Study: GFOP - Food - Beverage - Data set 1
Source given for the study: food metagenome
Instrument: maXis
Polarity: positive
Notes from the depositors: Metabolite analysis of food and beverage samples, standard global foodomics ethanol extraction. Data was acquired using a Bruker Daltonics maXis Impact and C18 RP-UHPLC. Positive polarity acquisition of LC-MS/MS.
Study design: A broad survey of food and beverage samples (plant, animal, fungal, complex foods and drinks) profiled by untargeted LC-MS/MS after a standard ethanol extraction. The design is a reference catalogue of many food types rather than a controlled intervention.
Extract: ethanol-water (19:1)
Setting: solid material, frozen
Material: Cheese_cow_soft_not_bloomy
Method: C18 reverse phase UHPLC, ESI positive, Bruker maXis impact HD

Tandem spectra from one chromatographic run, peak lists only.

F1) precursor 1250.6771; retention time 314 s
640.379  100 | 231.102  45 | 641.380  42 | 203.107  33 | 410.209  20 | 1250.679  18 | 428.187  16 | 533.232  16 | 323.176  15 | 491.272  13 | 216.101  13 | 318.136  13 | 509.283  12 | 392.201  11 | 428.218  11 | 446.197  11 | 787.449  11 | 628.307  10

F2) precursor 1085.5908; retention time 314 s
392.201  100 | 410.211  88 | 640.376  86 | 120.084  79 | 323.177  79 | 491.271  72 | 300.197  55 | 201.126  51 | 395.236  48 | 226.123  41 | 638.361  39 | 509.282  39 | 296.169  36 | 526.279  34 | 173.130  33 | 219.138  32 | 673.351  30 | 212.144  29

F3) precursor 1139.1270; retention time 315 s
640.379  100 | 392.200  39 | 641.380  34 | 491.270  31 | 323.178  30 | 410.212  26 | 173.132  26 | 201.127  17 | 302.178  17 | 120.083  15 | 395.236  12 | 509.281  12 | 543.324  11 | 673.351  11 | 526.279  11 | 284.166  10 | 492.275  9 | 393.204  9

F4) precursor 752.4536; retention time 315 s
261.165  100 | 233.170  56 | 231.175  50 | 374.250  47 | 86.098  35 | 120.084  30 | 136.079  22 | 292.136  21 | 183.152  19 | 262.169  17 | 258.112  15 | 421.182  14 | 375.255  13 | 249.164  13 | 169.137  13 | 711.411  12 | 405.224  12 | 211.148  11

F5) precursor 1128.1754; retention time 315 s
1128.175  100 | 261.164  65 | 374.251  51 | 794.423  51 | 441.316  32 | 233.169  21 | 795.427  21 | 665.378  19 | 421.180  17 | 537.316  17 | 292.134  15 | 405.222  14 | 375.255  13 | 1013.095  12 | 258.114  11 | 1012.592  10 | 1094.695  10 | 534.265  10

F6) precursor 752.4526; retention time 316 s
261.165  100 | 233.169  99 | 231.175  70 | 374.250  66 | 86.098  49 | 120.083  45 | 183.150  32 | 136.078  27 | 292.135  25 | 421.179  23 | 169.136  19 | 234.171  19 | 665.384  18 | 211.148  17 | 258.113  17 | 534.264  16 | 711.406  15 | 262.168  15

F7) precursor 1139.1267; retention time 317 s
640.378  100 | 392.200  47 | 491.270  41 | 323.177  35 | 641.380  33 | 410.211  32 | 173.132  26 | 201.127  22 | 526.280  17 | 302.177  17 | 120.083  14 | 509.282  13 | 673.346  13 | 395.235  13 | 543.323  12 | 295.182  10 | 840.499  10 | 284.166  9

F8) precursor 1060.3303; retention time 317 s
392.202  100 | 120.083  60 | 840.498  57 | 491.273  56 | 410.212  53 | 323.176  50 | 395.235  46 | 341.187  45 | 219.137  42 | 129.105  39 | 509.283  34 | 201.125  34 | 169.137  33 | 296.168  31 | 909.494  31 | 231.174  28 | 526.279  28 | 673.357  27

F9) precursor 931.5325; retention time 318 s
231.176  100 | 143.121  91 | 649.337  87 | 169.137  85 | 233.133  84 | 120.082  77 | 136.077  75 | 197.132  69 | 211.148  67 | 86.098  65 | 292.135  61 | 261.128  55 | 722.869  48 | 779.410  48 | 613.811  46 | 779.911  46 | 183.153  44 | 258.113  44

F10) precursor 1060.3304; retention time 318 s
392.200  100 | 120.083  84 | 410.212  61 | 840.506  58 | 491.267  55 | 341.189  55 | 323.178  53 | 395.236  53 | 129.104  46 | 197.132  45 | 201.129  42 | 526.279  39 | 226.123  35 | 673.350  34 | 212.143  31 | 509.284  30 | 245.132  29 | 86.098  29

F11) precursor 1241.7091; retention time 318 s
245.118  100 | 864.467  80 | 1151.719  74 | 734.387  74 | 807.921  72 | 1131.594  72 | 441.317  71 | 730.966  69 | 583.335  69 | 864.970  66 | 1241.708  62 | 827.444  59 | 1152.719  58 | 731.466  54 | 921.511  54 | 1131.099  53 | 921.011  51 | 1032.629  46

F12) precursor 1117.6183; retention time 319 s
640.379  100 | 392.201  82 | 410.210  54 | 395.234  52 | 491.269  51 | 323.177  47 | 120.083  43 | 641.384  41 | 360.200  31 | 226.124  29 | 509.277  28 | 296.164  26 | 197.133  23 | 673.349  22 | 187.148  19 | 412.224  19 | 411.210  18 | 463.271  18

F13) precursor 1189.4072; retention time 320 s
392.200  100 | 491.270  80 | 840.494  80 | 410.212  70 | 323.179  69 | 173.131  66 | 201.128  64 | 302.177  46 | 219.139  43 | 841.499  38 | 622.367  38 | 509.283  36 | 332.223  29 | 395.236  28 | 526.278  26 | 284.167  26 | 1080.928  23 | 481.283  22

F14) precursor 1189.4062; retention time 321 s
840.497  100 | 392.200  94 | 491.270  79 | 410.213  74 | 173.132  59 | 323.177  59 | 201.127  57 | 622.367  43 | 841.499  42 | 302.178  41 | 219.138  38 | 509.280  36 | 332.224  29 | 120.083  27 | 526.280  26 | 284.166  25 | 673.350  25 | 395.238  23

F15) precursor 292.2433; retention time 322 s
95.062  100 | 112.089  64 | 292.244  17 | 274.236  6 | 96.066  5 | 95.085  2 | 97.066  2 | 113.093  2

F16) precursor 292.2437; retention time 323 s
95.062  100 | 112.089  59 | 292.244  17 | 274.230  6 | 83.061  6 | 121.102  4 | 96.067  4 | 113.088  3

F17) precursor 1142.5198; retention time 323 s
120.083  100 | 231.174  81 | 909.161  73 | 908.821  63 | 395.235  57 | 909.494  57 | 1040.901  55 | 1040.568  54 | 1084.253  51 | 169.137  49 | 136.077  49 | 1133.608  48 | 708.347  48 | 730.962  46 | 1133.276  43 | 821.431  43 | 1133.939  41 | 1084.584  41

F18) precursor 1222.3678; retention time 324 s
698.398  100 | 583.334  90 | 699.402  45 | 1032.628  39 | 1033.629  29 | 455.274  29 | 584.336  29 | 226.123  27 | 340.166  25 | 968.541  23 | 638.363  23 | 342.184  22 | 227.106  21 | 453.254  20 | 707.387  20 | 968.042  19 | 300.198  18 | 251.156  16

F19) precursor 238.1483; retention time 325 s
178.126  100 | 136.113  22 | 148.078  14 | 179.130  9 | 238.149  8 | 119.086  7 | 150.131  6 | 149.086  4 | 109.065  4 | 108.082  3 | 135.109  3 | 109.103  2 | 137.102  2

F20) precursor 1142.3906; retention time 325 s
120.083  100 | 909.160  76 | 909.492  71 | 231.173  61 | 1084.243  58 | 908.826  55 | 1040.571  54 | 730.963  52 | 1084.579  48 | 136.077  46 | 821.430  44 | 395.234  44 | 526.277  44 | 441.319  43 | 1133.604  43 | 731.467  43 | 169.137  43 | 708.342  42

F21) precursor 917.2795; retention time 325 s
120.082  100 | 187.111  59 | 136.079  53 | 278.154  38 | 231.175  32 | 183.152  28 | 86.098  28 | 226.122  25 | 211.149  25 | 395.236  25 | 169.136  25 | 129.105  24 | 197.132  23 | 821.434  22 | 296.167  22 | 367.243  20 | 104.055  19 | 354.220  18

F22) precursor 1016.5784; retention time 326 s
120.083  100 | 136.078  49 | 231.177  49 | 909.161  41 | 169.136  38 | 197.132  36 | 395.237  36 | 278.154  35 | 441.316  32 | 296.165  29 | 526.278  29 | 211.148  28 | 187.110  27 | 226.124  26 | 367.243  26 | 909.490  26 | 86.098  26 | 821.432  25

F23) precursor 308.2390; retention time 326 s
128.084  100 | 95.062  46 | 110.073  27 | 83.063  9 | 81.046  8 | 82.054  7 | 129.087  5 | 93.047  5 | 308.240  5 | 96.065  3 | 121.103  3 | 95.088  2

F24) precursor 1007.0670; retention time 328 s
475.231  100 | 583.334  82 | 227.107  63 | 300.197  53 | 340.169  47 | 326.177  47 | 638.365  38 | 453.254  33 | 201.127  31 | 584.339  29 | 455.271  27 | 342.187  26 | 249.131  24 | 968.540  22 | 463.264  21 | 226.122  20 | 476.234  20 | 809.433  19

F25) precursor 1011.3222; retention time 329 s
475.231  100 | 583.334  85 | 227.107  69 | 300.196  61 | 340.169  60 | 326.176  58 | 201.128  46 | 453.257  43 | 638.362  39 | 584.337  32 | 226.123  32 | 455.273  31 | 342.187  30 | 120.082  30 | 249.130  30 | 476.236  29 | 296.203  24 | 199.112  23

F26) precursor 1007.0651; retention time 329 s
475.229  100 | 583.333  84 | 227.106  77 | 300.196  76 | 340.168  55 | 326.176  46 | 201.127  36 | 455.272  34 | 638.364  33 | 342.186  32 | 249.131  30 | 584.339  26 | 453.254  26 | 933.559  24 | 199.110  23 | 476.235  23 | 908.507  22 | 365.224  22

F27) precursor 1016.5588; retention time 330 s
120.082  100 | 300.197  65 | 136.078  63 | 475.230  50 | 169.137  49 | 226.123  38 | 231.175  38 | 583.329  37 | 395.236  35 | 526.278  32 | 227.107  31 | 197.131  31 | 201.126  29 | 340.168  28 | 173.131  27 | 86.098  26 | 211.147  26 | 187.111  25

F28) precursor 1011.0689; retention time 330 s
583.334  100 | 475.231  79 | 227.106  79 | 300.197  70 | 120.083  66 | 201.127  57 | 226.123  56 | 340.167  56 | 326.176  51 | 453.254  40 | 638.360  39 | 169.137  36 | 455.267  35 | 136.079  34 | 463.264  34 | 342.187  32 | 199.111  30 | 197.130  30

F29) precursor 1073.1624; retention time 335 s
173.131  100 | 201.126  52 | 120.083  41 | 302.175  41 | 136.078  27 | 231.175  24 | 197.131  20 | 211.147  20 | 441.315  18 | 86.097  18 | 226.120  18 | 731.465  16 | 292.135  15 | 284.164  15 | 377.223  15 | 215.140  15 | 310.223  15 | 251.154  14

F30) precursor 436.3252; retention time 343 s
110.073  100 | 156.079  84 | 418.313  22 | 436.327  8 | 157.079  6 | 419.313  6 | 111.077  5 | 373.310  5 | 113.063  4
